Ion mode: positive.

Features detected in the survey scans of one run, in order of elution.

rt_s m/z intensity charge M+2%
199 862.217 5.9e1 - -
199 190.047 5.3e1 - -
199 999.092 4.9e1 - -
199 494.108 2.7e1 - -
199 138.127 2.6e1 - -
200 1000.093 6.0e1 - -
200 252.965 3.8e1 - -
200 509.988 2.8e1 - -
200 507.976 9.6e1 - -
200 351.094 4.2e1 - -
200 239.048 4.1e1 - -
200 236.942 3.8e1 - -
200 667.030 3.7e1 - -
200 303.999 3.6e1 - -
200 401.098 3.6e1 - -
200 189.048 3.2e1 - -
200 354.011 2.9e1 - -
201 422.015 8.5e1 - -
201 546.009 6.8e1 - -
201 259.121 4.8e1 - -
201 423.026 3.0e1 - -
201 427.016 2.7e1 - -
201 134.059 2.7e1 - -
202 382.838 3.9e1 - -
202 149.022 3.3e1 - -
204 108.960 2.5e1 - -
204 602.065 3.3e1 - -
205 147.932 5.8e1 - -
205 133.930 2.4e1 - -
205 182.960 5.6e1 - -
205 385.842 3.0e1 - -
205 388.832 2.4e1 - -
206 149.932 6.4e1 - -
206 399.157 4.7e1 - -
207 383.837 3.7e1 - -
207 116.964 3.7e1 - -
208 142.993 4.6e1 - -
208 380.839 3.9e1 - -
208 337.138 3.0e1 - -
208 100.960 3.0e1 - -
209 382.837 3.9e1 - -
209 379.838 2.7e1 - -
209 135.971 2.4e1 - -
209 281.045 2.4e1 - -
210 612.161 3.4e1 - -
211 186.954 7.6e1 - -
211 159.968 2.5e1 - -
211 380.835 4.2e1 - -
213 125.962 6.4e1 - -
213 130.158 4.4e1 - -
213 539.127 2.9e1 - -
214 178.988 4.5e1 - -
214 147.937 5.5e1 - -
215 114.959 6.0e1 - -
216 297.077 4.2e1 - -
216 512.000 4.1e1 - -
217 232.025 1.0e2 2 -
217 325.004 9.7e1 - -
217 123.043 7.6e1 - -
217 515.005 6.6e1 - -
217 230.026 4.0e1 - -
217 500.048 3.8e1 - -
217 495.031 3.3e1 - -
217 440.028 3.3e1 - -
217 137.060 7.4e1 - -
217 147.045 5.3e1 - -
217 299.998 3.7e1 - -
217 300.996 3.5e1 - -
217 524.040 3.0e1 - -
217 149.021 2.9e1 - -
218 384.832 3.2e1 - -
218 379.838 2.3e1 - -
218 126.967 3.0e1 - -
218 116.953 2.6e1 - -
219 119.958 2.9e1 - -
219 386.846 2.5e1 - -
220 422.136 5.3e1 - -
221 648.070 1.0e2 - -
221 836.140 9.1e1 1 -
221 649.074 9.0e1 - -
221 1231.239 7.3e1 - -
221 129.053 6.5e1 - -
221 1534.352 5.4e1 - -
221 831.125 5.1e1 - -
221 419.577 4.1e1 - -
221 385.830 2.8e1 - -
221 813.145 2.8e1 - -
221 186.956 7.6e1 - -
221 440.145 6.2e1 - -
221 869.089 5.3e1 - -
221 795.616 3.9e1 - -
221 571.080 3.5e1 - -
221 849.104 3.1e1 - -
221 505.023 2.4e1 - -
221 831.599 2.3e1 - -
222 531.065 4.9e1 - -
222 528.047 2.8e1 - -
223 383.835 3.1e1 - -
223 130.966 5.8e1 - -
224 297.076 3.9e1 - -
224 382.837 3.2e1 - -
225 481.985 7.9e1 - -
225 384.837 3.4e1 - -
225 124.959 3.1e1 - -
226 207.063 9.5e1 - -
226 149.932 7.5e1 - -
226 100.957 3.6e1 - -
226 386.837 3.2e1 - -
226 185.986 2.3e1 - -
226 517.087 7.0e1 - -
226 182.961 6.9e1 - -
227 125.966 5.4e1 - -
227 281.053 3.0e1 - -
227 267.894 2.5e1 - -
228 177.052 4.6e1 - -
228 456.143 6.8e1 - -
228 126.965 2.7e1 - -
229 610.209 4.1e1 - -
230 345.028 3.2e1 - -
231 178.986 4.2e1 - -
231 297.078 4.5e1 - -
232 334.010 7.5e1 - -
232 319.140 6.2e1 - -
232 431.107 3.8e1 - -
232 336.011 3.1e1 - -
232 219.054 2.9e1 - -
232 693.132 2.3e1 - -
233 507.055 9.5e1 - -
233 461.059 9.0e1 - -
233 458.046 7.9e1 - -
233 140.994 7.5e1 - -
233 459.051 5.9e1 - -
233 299.002 5.8e1 - -
233 463.048 4.6e1 - -
233 415.115 4.3e1 - -
233 269.056 3.1e1 - -
233 231.026 5.4e1 - -
233 165.051 2.3e1 - -
234 207.061 9.5e1 - -
234 147.933 6.2e1 - -
234 595.156 5.0e1 1 -
234 380.837 3.3e1 - -
234 236.942 2.5e1 - -
235 140.989 8.4e1 - -
235 449.102 3.8e1 - -
235 595.163 3.8e1 - -
236 119.958 3.6e1 - -
237 379.826 2.3e1 - -
238 186.952 6.0e1 - -
238 524.153 3.7e1 1 -
238 128.951 6.2e1 - -
238 436.119 5.1e1 - -
238 382.834 4.2e1 - -
239 300.860 2.4e1 - -
239 186.980 7.2e1 - -
240 178.987 4.4e1 - -
240 297.079 3.8e1 - -
241 149.024 3.1e1 - -
242 538.190 2.3e1 - -
242 186.976 8.8e1 - -
242 139.986 7.3e1 - -
242 383.831 3.3e1 - -
243 481.167 5.5e1 - -
243 758.224 2.4e1 - -
243 135.927 2.3e1 - -
243 510.174 5.5e1 - -
243 126.969 3.0e1 - -
244 178.991 5.1e1 - -
244 112.015 4.7e1 - -
244 386.835 2.5e1 - -
245 140.990 8.8e1 - -
245 251.087 6.0e1 - -
245 142.989 4.7e1 - -
246 154.966 8.3e1 - -
246 147.934 7.0e1 - -
246 200.088 4.7e1 - -
246 207.061 3.9e1 - -
246 1344.357 3.6e1 - -
246 144.028 3.0e1 - -
246 385.842 2.6e1 - -
246 104.035 2.3e1 - -
247 382.841 3.5e1 - -
247 149.021 3.0e1 - -
247 158.000 2.3e1 - -
247 114.961 5.3e1 - -
247 156.990 4.1e1 - -
248 124.961 2.3e1 - -
248 381.839 2.3e1 - -
248 380.838 4.3e1 - -
248 193.048 3.6e1 - -
249 267.938 3.8e1 - -
249 139.987 9.1e1 - -
249 265.943 7.0e1 - -
249 141.984 3.4e1 - -
250 384.833 3.9e1 - -
250 100.959 2.7e1 - -
250 112.956 2.4e1 - -
251 236.282 6.9e1 - -
252 1083.185 9.8e1 1 -
252 622.114 8.5e1 - -
252 505.020 5.6e1 - -
252 599.009 4.6e1 - -
252 145.047 4.3e1 - -
252 550.076 4.2e1 - -
252 346.551 3.4e1 - -
252 507.017 2.8e1 - -
252 662.092 2.8e1 - -
253 287.050 1.0e2 - -
253 530.056 8.2e1 - -
253 687.057 7.1e1 1 62
253 460.017 6.3e1 1 -
253 720.032 3.8e1 - -
253 691.074 2.6e1 - -
253 796.984 3.2e1 - -
253 503.025 2.8e1 - -
254 379.051 4.5e1 - -
254 383.999 2.9e1 - -
254 147.931 5.6e1 - -
255 692.096 2.5e1 - -
256 251.090 6.9e1 - -
256 149.025 3.3e1 - -
256 626.166 5.0e1 - -
256 384.839 3.7e1 - -
256 108.960 3.1e1 - -
256 651.090 2.5e1 - -
258 100.961 3.1e1 - -
259 300.860 2.5e1 - -
259 565.147 6.2e1 - -
259 149.022 3.1e1 - -
260 139.987 7.7e1 - -
260 182.961 6.7e1 1 -
260 114.959 5.4e1 - -
260 383.839 3.0e1 - -
260 126.965 3.0e1 - -
261 182.963 7.1e1 1 -
261 297.077 3.2e1 - -
261 130.967 4.9e1 - -
261 108.514 2.6e1 - -
261 144.965 2.4e1 - -
261 112.958 2.4e1 - -
262 156.979 2.8e1 - -
262 185.984 2.5e1 - -
263 297.082 3.1e1 - -
263 119.960 2.9e1 - -
264 147.934 7.5e1 - -
264 116.968 2.7e1 - -
264 319.113 2.5e1 - -
265 178.084 4.4e1 - -
265 201.060 3.9e1 - -
265 510.174 6.6e1 - -
265 333.088 5.7e1 - -
265 382.837 4.2e1 - -
265 384.830 3.8e1 - -
265 135.970 2.4e1 - -
265 440.049 2.3e1 - -
266 110.977 2.5e1 - -
266 385.841 2.4e1 - -
267 119.956 3.1e1 - -
267 133.930 2.7e1 - -
267 140.996 6.3e1 - -
267 100.958 2.7e1 - -
267 281.048 2.6e1 - -
268 534.991 8.3e1 - -
268 297.078 4.3e1 - -
268 146.059 2.7e1 - -
269 140.992 8.4e1 - -
270 156.980 3.7e1 - -
270 181.120 2.6e1 - -
271 142.990 3.8e1 - -
271 100.961 3.3e1 - -
271 108.962 2.9e1 - -
271 187.926 2.8e1 - -
272 707.046 9.2e1 - -
272 715.116 7.4e1 1 -
272 1218.257 6.2e1 - -
272 650.096 3.4e1 - -
272 235.179 2.3e1 - -
273 919.129 1.0e2 1 -
273 635.085 9.4e1 - -
273 646.096 8.1e1 - -
273 347.161 7.8e1 - -
273 1071.198 7.4e1 1 -
273 1206.245 6.2e1 - -
273 585.179 5.5e1 - -
273 1213.750 5.2e1 - -
273 583.043 4.7e1 - -
273 709.047 4.5e1 - -
273 1503.328 4.3e1 - -
273 1283.200 4.2e1 - -
273 435.870 3.6e1 - -
273 363.137 3.3e1 - -
273 569.072 2.8e1 - -
273 536.048 2.4e1 - -
273 704.043 6.5e1 - -
273 129.052 3.9e1 - -
273 297.077 3.4e1 - -
273 703.047 3.3e1 - -
274 156.989 3.2e1 - -
274 708.041 2.8e1 - -
274 851.118 2.3e1 - -
274 178.991 3.3e1 - -
275 382.832 2.7e1 - -
276 206.083 2.6e1 - -
277 674.116 3.2e1 - -
277 186.980 6.6e1 - -
278 142.987 4.1e1 - -
279 783.301 4.4e1 - -
280 186.953 6.4e1 - -
280 106.905 2.4e1 - -
280 128.951 5.5e1 - -
280 149.024 3.4e1 - -
280 382.834 3.2e1 - -
280 135.967 2.8e1 - -
281 125.964 6.6e1 - -
281 133.930 2.4e1 - -
281 292.076 3.3e1 - -
281 310.089 2.9e1 - -
282 130.064 6.7e1 1 -
282 306.088 4.5e1 - -
282 306.094 5.2e1 - -
283 305.969 6.5e1 - -
284 350.985 3.5e1 - -
284 373.126 3.8e1 - -
285 565.062 5.0e1 1 -
285 471.120 3.9e1 - -
285 325.103 3.3e1 - -
285 382.838 2.9e1 - -
285 564.058 2.7e1 - -
285 563.065 7.6e1 - -
285 142.990 4.1e1 - -
285 297.081 3.5e1 - -
286 126.967 2.7e1 - -
286 118.964 2.5e1 - -
287 149.021 3.8e1 - -
287 156.989 2.7e1 - -
287 135.970 2.7e1 - -
288 386.843 2.5e1 - -
289 489.132 3.3e1 - -
289 471.128 3.9e1 - -
290 715.016 8.3e1 - -
290 323.073 8.2e1 - -
290 342.078 4.2e1 - -
290 443.004 3.3e1 - -
290 169.974 2.7e1 - -
290 730.078 8.3e1 1 -
290 734.076 8.1e1 - -
290 771.089 6.5e1 - -
290 371.021 6.2e1 - -
290 327.065 5.8e1 - -
290 417.965 5.1e1 - -
290 229.971 4.5e1 - -
290 441.017 4.4e1 - -
290 435.022 3.6e1 - -
290 393.035 3.6e1 - -
290 387.033 2.8e1 - -
290 1082.161 2.7e1 - -
290 619.066 2.7e1 - -
290 480.975 2.6e1 - -
290 321.020 2.5e1 - -
290 1131.065 2.5e1 - -
290 483.985 2.3e1 - -
291 477.030 8.5e1 - -
291 325.055 8.4e1 - -
291 187.982 3.8e1 - -
291 185.971 3.6e1 - -
291 658.212 3.9e1 - -
291 380.836 2.4e1 - -
291 413.966 2.4e1 - -
292 177.052 7.5e1 - -
292 140.995 6.6e1 - -
292 251.183 4.9e1 - -
292 273.162 4.9e1 - -
294 358.108 9.3e1 - -
295 531.024 9.2e1 - -
295 400.996 8.6e1 - -
295 734.079 5.9e1 - -
295 731.079 3.8e1 - -
295 585.916 3.1e1 - -
295 431.023 7.9e1 - -
295 175.039 7.9e1 - -
295 748.076 6.9e1 - -
295 209.070 4.8e1 - -
295 356.059 2.6e1 - -
295 390.003 2.4e1 - -
296 746.101 5.6e1 - -
296 439.025 4.2e1 - -
296 752.055 3.5e1 - -
296 163.947 9.4e1 - -
296 290.961 7.4e1 - -
296 237.966 7.3e1 - -
296 269.931 6.9e1 - -
296 162.042 3.8e1 - -
296 208.985 3.1e1 - -
296 117.505 2.7e1 - -
297 473.971 9.3e1 - -
297 236.956 8.5e1 - -
297 355.060 7.6e1 - -
297 204.988 7.3e1 - -
297 460.973 7.3e1 - -
297 233.957 7.2e1 - -
